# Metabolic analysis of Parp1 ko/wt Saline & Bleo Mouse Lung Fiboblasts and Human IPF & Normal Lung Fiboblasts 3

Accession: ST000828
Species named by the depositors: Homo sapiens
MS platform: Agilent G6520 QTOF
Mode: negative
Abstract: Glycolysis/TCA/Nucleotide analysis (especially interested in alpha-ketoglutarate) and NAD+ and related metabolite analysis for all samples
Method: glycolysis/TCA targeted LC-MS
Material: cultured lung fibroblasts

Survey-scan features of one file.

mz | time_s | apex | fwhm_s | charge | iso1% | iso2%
387.022 | 1864 | 5.9e2 | 18 | - | - | -
325.012 | 1865 | 7.2e2 | 5 | - | - | -
279.229 | 1865 | 7.2e2 | 19 | - | - | -
330.922 | 1865 | 7.1e2 | 8 | - | - | -
1177.240 | 1866 | 8.7e2 | 28 | - | - | -
152.934 | 1866 | 7.9e2 | 32 | - | - | -
976.003 | 1866 | 5.7e2 | 11 | - | - | -
113.021 | 1867 | 7.4e2 | 18 | - | - | -
209.935 | 1867 | 6.9e2 | 7 | - | - | -
286.105 | 1867 | 5.8e2 | 7 | - | - | -
724.984 | 1869 | 5.8e2 | 82 | - | - | -
288.910 | 1870 | 7.7e2 | 29 | - | - | -
211.065 | 1870 | 7.2e2 | 34 | - | - | -
347.010 | 1870 | 7.0e2 | 31 | - | - | -
322.966 | 1870 | 5.9e2 | 13 | - | - | -
269.245 | 1871 | 7.5e2 | 39 | - | - | -
171.101 | 1872 | 7.8e2 | 17 | - | - | -
724.483 | 1872 | 6.3e2 | 26 | - | - | -
225.080 | 1872 | 6.3e2 | 13 | - | - | -
274.051 | 1873 | 1.2e3 | 219 | - | - | -
177.036 | 1873 | 6.5e2 | 8 | - | - | -
332.912 | 1873 | 6.3e2 | 9 | - | - | -
723.482 | 1874 | 6.6e2 | 14 | - | - | -
603.957 | 1875 | 1.1e3 | 46 | - | - | -
305.248 | 1875 | 9.8e2 | 18 | - | - | -
357.933 | 1875 | 7.6e2 | 10 | - | - | -
785.979 | 1875 | 6.2e2 | 9 | - | - | -
305.021 | 1876 | 9.9e2 | 9 | - | - | -
130.087 | 1876 | 7.9e2 | 19 | - | - | -
173.957 | 1876 | 7.7e2 | 16 | - | - | -
984.982 | 1876 | 7.2e2 | 11 | - | - | -
263.054 | 1877 | 1.2e3 | 26 | - | - | -
481.963 | 1877 | 7.7e2 | 25 | - | - | -
1036.066 | 1877 | 7.0e2 | 34 | - | - | -
347.005 | 1877 | 6.9e2 | 14 | - | - | -
882.021 | 1877 | 6.3e2 | 80 | - | - | -
279.229 | 1877 | 6.0e2 | 33 | - | - | -
989.000 | 1877 | 5.8e2 | 7 | - | - | -
293.181 | 1879 | 8.9e2 | 8 | - | - | -
312.909 | 1879 | 7.8e2 | 35 | - | - | -
112.984 | 1880 | 6.9e2 | 27 | - | - | -
312.905 | 1880 | 6.4e2 | 28 | - | - | -
209.066 | 1881 | 6.1e2 | 9 | - | - | -
195.033 | 1881 | 5.8e2 | 27 | - | - | -
253.217 | 1882 | 1.5e3 | 57 | - | - | -
978.976 | 1882 | 1.2e3 | 130 | - | - | -
305.018 | 1882 | 1.1e3 | 9 | - | - | -
305.246 | 1882 | 9.9e2 | 26 | - | - | -
1148.204 | 1882 | 7.7e2 | 5 | - | - | -
840.006 | 1882 | 7.2e2 | 45 | - | - | -
223.022 | 1882 | 7.1e2 | 22 | - | - | -
1092.134 | 1882 | 6.7e2 | 9 | - | - | -
725.519 | 1882 | 6.5e2 | 13 | - | - | -
330.917 | 1883 | 8.7e2 | 17 | - | - | -
345.087 | 1883 | 7.1e2 | 70 | - | - | -
258.920 | 1884 | 1.4e3 | 61 | - | - | -
248.043 | 1884 | 1.4e3 | 40 | - | - | -
129.091 | 1884 | 9.4e2 | 26 | - | - | -
303.231 | 1884 | 9.4e2 | 65 | - | - | -
339.030 | 1884 | 6.7e2 | 30 | - | - | -
271.084 | 1884 | 6.4e2 | 39 | - | - | -
271.156 | 1885 | 6.6e2 | 57 | - | - | -
174.989 | 1886 | 9.7e2 | 22 | - | - | -
192.956 | 1886 | 6.0e2 | 39 | - | - | -
171.102 | 1887 | 8.3e2 | 17 | - | - | -
288.906 | 1887 | 5.9e2 | 11 | - | - | -
305.022 | 1888 | 8.9e2 | 5 | - | - | -
277.045 | 1888 | 7.1e2 | 19 | - | - | -
195.030 | 1888 | 6.8e2 | 7 | - | - | -
593.983 | 1888 | 5.9e2 | 7 | - | - | -
223.019 | 1889 | 7.5e2 | 61 | - | - | -
1010.022 | 1889 | 6.6e2 | 96 | - | - | -
176.988 | 1891 | 8.9e2 | 29 | - | - | -
330.919 | 1891 | 8.1e2 | 15 | - | - | -
235.179 | 1892 | 1.1e3 | 24 | - | - | -
1007.997 | 1894 | 1.4e3 | 135 | 1 | 28 | -
194.905 | 1894 | 1.4e3 | 55 | - | - | -
151.053 | 1894 | 1.2e3 | 13 | - | - | -
305.018 | 1894 | 9.7e2 | 24 | - | - | -
909.996 | 1894 | 8.8e2 | 7 | - | - | -
387.016 | 1894 | 6.5e2 | 9 | - | - | -
1036.058 | 1894 | 6.0e2 | 34 | - | - | -
121.035 | 1895 | 9.6e2 | 10 | - | - | -
347.012 | 1895 | 8.5e2 | 25 | - | - | -
262.062 | 1895 | 7.3e2 | 93 | - | - | -
757.978 | 1895 | 6.8e2 | 112 | - | - | -
469.944 | 1895 | 5.9e2 | 17 | - | - | -
227.201 | 1896 | 1.7e3 | 104 | - | - | -
897.018 | 1896 | 1.6e3 | 11 | - | - | -
1046.005 | 1896 | 1.2e3 | 51 | - | - | -
1062.010 | 1896 | 1.0e3 | 19 | 1 | 53 | -
715.972 | 1896 | 8.9e2 | 21 | - | - | -
242.176 | 1896 | 8.1e2 | 11 | - | - | -
828.987 | 1896 | 7.8e2 | 15 | - | - | -
345.009 | 1896 | 6.7e2 | 36 | - | - | -
142.021 | 1896 | 6.3e2 | 17 | - | - | -
299.000 | 1897 | 7.6e2 | 7 | - | - | -
183.005 | 1898 | 9.9e2 | 24 | - | - | -
209.931 | 1898 | 6.8e2 | 13 | - | - | -
177.040 | 1898 | 6.7e2 | 10 | - | - | -
288.906 | 1898 | 6.2e2 | 4 | - | - | -
181.003 | 1898 | 6.1e2 | 18 | - | - | -
113.021 | 1899 | 1.1e3 | 10 | - | - | -
357.929 | 1899 | 9.9e2 | 14 | - | - | -
969.001 | 1899 | 9.5e2 | 29 | - | - | -
593.976 | 1899 | 8.2e2 | 16 | - | - | -
152.935 | 1899 | 6.3e2 | 17 | - | - | -
187.099 | 1899 | 5.9e2 | 19 | - | - | -
174.955 | 1900 | 7.6e2 | 32 | - | - | -
299.004 | 1901 | 9.2e2 | 6 | - | - | -
311.167 | 1901 | 8.9e2 | 8 | - | - | -
223.019 | 1902 | 8.6e2 | 21 | - | - | -
417.072 | 1903 | 7.1e2 | 64 | - | - | -
234.922 | 1903 | 5.8e2 | 9 | - | - | -
724.486 | 1904 | 7.6e2 | 28 | - | - | -
263.051 | 1905 | 1.2e3 | 26 | - | - | -
194.908 | 1905 | 1.2e3 | 10 | - | - | -
435.082 | 1905 | 7.8e2 | 48 | - | - | -
171.099 | 1907 | 7.0e2 | 11 | - | - | -
330.922 | 1908 | 8.3e2 | 7 | - | - | -
288.909 | 1908 | 6.5e2 | 10 | - | - | -
121.032 | 1909 | 9.5e2 | 16 | - | - | -
325.018 | 1909 | 8.1e2 | 41 | - | - | -
235.179 | 1910 | 1.3e3 | 22 | - | - | -
330.916 | 1910 | 8.9e2 | 14 | - | - | -
116.071 | 1910 | 7.6e2 | 36 | - | - | -
339.033 | 1911 | 6.8e2 | 11 | - | - | -
1080.014 | 1911 | 6.2e2 | 58 | - | - | -
279.232 | 1911 | 6.1e2 | 15 | - | - | -
209.936 | 1911 | 5.8e2 | 13 | - | - | -
151.053 | 1912 | 9.8e2 | 6 | - | - | -
173.957 | 1912 | 7.6e2 | 47 | - | - | -
142.020 | 1912 | 5.8e2 | 19 | - | - | -
174.992 | 1913 | 8.6e2 | 17 | - | - | -
151.050 | 1913 | 8.4e2 | 28 | - | - | -
347.008 | 1913 | 6.8e2 | 18 | - | - | -
298.999 | 1914 | 8.4e2 | 13 | - | - | -
715.973 | 1916 | 9.2e2 | 86 | - | - | -
92.927 | 1916 | 9.1e2 | 32 | - | - | -
311.168 | 1917 | 1.2e3 | 71 | - | - | -
725.512 | 1917 | 6.3e2 | 25 | - | - | -
250.036 | 1918 | 6.3e2 | 4 | - | - | -
449.097 | 1920 | 6.0e2 | 15 | - | - | -
299.003 | 1921 | 9.0e2 | 8 | - | - | -
209.067 | 1921 | 7.4e2 | 19 | - | - | -
269.250 | 1921 | 6.3e2 | 11 | - | - | -
112.984 | 1921 | 5.8e2 | 38 | - | - | -
288.910 | 1923 | 8.5e2 | 8 | - | - | -
469.939 | 1923 | 6.0e2 | 23 | - | - | -
248.045 | 1925 | 1.4e3 | 19 | - | - | -
174.987 | 1925 | 8.4e2 | 10 | - | - | -
136.934 | 1925 | 8.1e2 | 67 | - | - | -
316.061 | 1927 | 7.3e2 | 25 | - | - | -
274.051 | 1928 | 1.1e3 | 98 | - | - | -
242.176 | 1928 | 6.8e2 | 54 | - | - | -
181.006 | 1928 | 6.0e2 | 14 | - | - | -
249.974 | 1931 | 7.2e2 | 25 | - | - | -
305.247 | 1931 | 6.5e2 | 23 | - | - | -
176.988 | 1932 | 8.9e2 | 21 | - | - | -
150.935 | 1932 | 8.2e2 | 47 | - | - | -
481.964 | 1932 | 7.1e2 | 17 | - | - | -
121.033 | 1936 | 1.0e3 | 18 | - | - | -
265.149 | 1936 | 6.9e2 | 43 | - | - | -
288.907 | 1937 | 6.1e2 | 19 | - | - | -
305.020 | 1938 | 7.7e2 | 8 | - | - | -
248.042 | 1941 | 1.4e3 | 53 | - | - | -
271.156 | 1941 | 6.9e2 | 18 | - | - | -
755.983 | 1942 | 1.8e3 | 203 | - | - | -
941.007 | 1942 | 1.5e3 | 12 | - | - | -
978.978 | 1942 | 1.2e3 | 20 | - | - | -
305.016 | 1942 | 1.0e3 | 9 | - | - | -
357.932 | 1942 | 8.9e2 | 30 | - | - | -
347.008 | 1942 | 7.8e2 | 9 | - | - | -
293.179 | 1942 | 7.5e2 | 8 | - | - | -
271.084 | 1942 | 7.5e2 | 15 | - | - | -
387.018 | 1942 | 7.3e2 | 6 | - | - | -
250.977 | 1942 | 6.8e2 | 9 | - | - | -
250.037 | 1942 | 6.6e2 | 9 | - | - | -
1036.065 | 1942 | 6.0e2 | 35 | - | - | -
183.003 | 1944 | 9.7e2 | 9 | - | - | -
223.018 | 1944 | 9.4e2 | 15 | - | - | -
269.246 | 1944 | 8.0e2 | 42 | - | - | -
151.054 | 1944 | 8.0e2 | 22 | - | - | -
136.934 | 1944 | 7.5e2 | 14 | - | - | -
176.987 | 1946 | 1.1e3 | 27 | - | - | -
174.985 | 1946 | 7.0e2 | 9 | - | - | -
785.975 | 1947 | 8.5e2 | 8 | - | - | -
968.998 | 1947 | 8.1e2 | 23 | - | - | -
113.021 | 1947 | 7.8e2 | 25 | - | - | -
417.073 | 1947 | 7.6e2 | 38 | - | - | -
152.932 | 1947 | 7.1e2 | 37 | - | - | -
121.030 | 1948 | 1.1e3 | 8 | - | - | -
330.917 | 1948 | 1.0e3 | 37 | - | - | -
305.023 | 1948 | 8.6e2 | 6 | - | - | -
209.070 | 1948 | 6.8e2 | 20 | - | - | -
593.980 | 1949 | 5.9e2 | 23 | - | - | -
303.233 | 1950 | 6.5e2 | 14 | - | - | -
1043.038 | 1950 | 5.9e2 | 45 | - | - | -
209.935 | 1951 | 6.9e2 | 23 | - | - | -
195.030 | 1953 | 8.0e2 | 4 | - | - | -
